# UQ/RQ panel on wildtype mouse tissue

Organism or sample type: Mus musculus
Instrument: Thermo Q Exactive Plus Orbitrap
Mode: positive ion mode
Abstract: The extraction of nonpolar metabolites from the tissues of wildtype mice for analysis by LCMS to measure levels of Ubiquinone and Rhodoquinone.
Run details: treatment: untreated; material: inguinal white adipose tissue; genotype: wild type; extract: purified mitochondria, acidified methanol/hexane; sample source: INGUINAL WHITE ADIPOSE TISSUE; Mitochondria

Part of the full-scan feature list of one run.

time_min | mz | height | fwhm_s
0.44 | 695.205 | 2.7e5 | 3
0.44 | 785.234 | 2.6e5 | 3
0.44 | 648.239 | 1.7e5 | 4
0.44 | 866.272 | 1.6e5 | 3
0.44 | 775.229 | 1.4e5 | 4
0.44 | 767.229 | 1.3e5 | 3
0.44 | 696.219 | 1.3e5 | 4
0.44 | 703.180 | 1.3e5 | 1
0.44 | 955.284 | 1.0e5 | 3
0.44 | 777.244 | 9.5e4 | 3
0.44 | 866.763 | 8.7e4 | 3
0.44 | 621.184 | 8.5e4 | 4
0.44 | 784.220 | 2.4e5 | 3
0.44 | 711.205 | 1.9e5 | 5
0.44 | 635.183 | 1.8e5 | 5
0.44 | 605.677 | 1.6e5 | 3
0.44 | 874.253 | 1.6e5 | 3
0.44 | 990.350 | 1.6e5 | 5
0.44 | 606.188 | 1.2e5 | 3
0.44 | 686.703 | 8.7e4 | 3
0.44 | 775.719 | 8.7e4 | 3
0.44 | 604.157 | 8.7e4 | 3
0.44 | 947.290 | 8.2e4 | 3
0.44 | 956.793 | 8.1e4 | 3
0.44 | 702.268 | 2.3e6 | 4
0.44 | 712.199 | 5.0e5 | 4
0.44 | 681.222 | 3.6e5 | 4
0.44 | 875.266 | 2.0e5 | 3
0.44 | 705.190 | 1.4e5 | 4
0.44 | 697.203 | 1.1e5 | 3
0.44 | 878.340 | 1.0e5 | 4
0.45 | 704.711 | 2.4e5 | 3
0.45 | 811.272 | 2.1e5 | 4
0.45 | 703.693 | 1.5e5 | 4
0.45 | 876.268 | 8.2e4 | 3
0.45 | 883.259 | 2.3e5 | 3
0.45 | 682.225 | 1.2e5 | 4
0.47 | 676.268 | 3.9e5 | 3
0.47 | 716.285 | 2.5e5 | 3
0.47 | 788.613 | 1.3e5 | 4
0.47 | 677.281 | 1.1e5 | 3
0.47 | 848.315 | 9.0e4 | 2
0.47 | 760.585 | 2.4e5 | 4
0.47 | 928.773 | 2.3e5 | 3
0.47 | 872.712 | 1.7e5 | 3
0.47 | 786.601 | 1.3e5 | 4
0.47 | 900.742 | 1.1e5 | 3
0.47 | 734.569 | 1.0e5 | 4
0.47 | 954.789 | 1.0e5 | 4
0.47 | 782.571 | 8.2e4 | 4
0.47 | 649.218 | 8.6e5 | 4
0.47 | 644.244 | 2.0e5 | 4
0.47 | 902.755 | 9.0e4 | 3
0.48 | 658.257 | 4.2e5 | 3
0.48 | 630.228 | 3.1e5 | 4
0.48 | 612.214 | 1.7e5 | 3
0.48 | 626.235 | 8.2e4 | 3
0.48 | 792.267 | 1.0e5 | 4
0.48 | 690.208 | 1.0e5 | 1
0.49 | 703.182 | 1.2e5 | 1
0.49 | 725.265 | 4.4e5 | 2
0.49 | 601.159 | 2.1e5 | 1
0.49 | 660.214 | 1.2e5 | 1
0.49 | 855.228 | 4.4e6 | 1
0.49 | 839.257 | 1.5e6 | 1
0.49 | 853.234 | 3.0e5 | 1
0.49 | 672.216 | 1.7e5 | 1
0.49 | 643.197 | 1.0e5 | 1
0.49 | 733.230 | 1.0e5 | 1
0.49 | 781.232 | 9.3e4 | 1
0.50 | 603.205 | 2.7e6 | 1
0.50 | 823.291 | 2.7e6 | 1
0.50 | 677.203 | 2.1e6 | 1
0.50 | 617.221 | 1.3e6 | 1
0.50 | 765.257 | 7.9e5 | 1
0.50 | 963.362 | 7.8e5 | 1
0.50 | 747.246 | 4.2e5 | 1
0.50 | 757.266 | 3.1e5 | 1
0.50 | 779.278 | 2.7e5 | 1
0.50 | 620.212 | 2.6e5 | 1
0.50 | 985.345 | 2.5e5 | 1
0.50 | 927.309 | 2.4e5 | 1
0.50 | 739.756 | 2.0e5 | 1
0.50 | 965.370 | 1.9e5 | 1
0.50 | 820.290 | 1.5e5 | 1
0.50 | 747.097 | 1.4e5 | 1
0.50 | 887.315 | 1.3e5 | 1
0.50 | 611.189 | 1.1e5 | 1
0.50 | 693.176 | 8.0e6 | 1
0.50 | 801.309 | 7.8e6 | 1
0.50 | 661.238 | 6.4e6 | 1
0.50 | 743.271 | 6.4e5 | 2
0.50 | 691.178 | 5.9e5 | 1
0.50 | 777.282 | 4.7e5 | 1
0.50 | 915.304 | 3.8e5 | 0
0.50 | 658.731 | 3.1e5 | 1
0.50 | 629.212 | 3.0e5 | 1
0.50 | 760.302 | 2.6e5 | 1
0.50 | 720.298 | 2.5e5 | 1
0.50 | 905.327 | 2.3e5 | 1
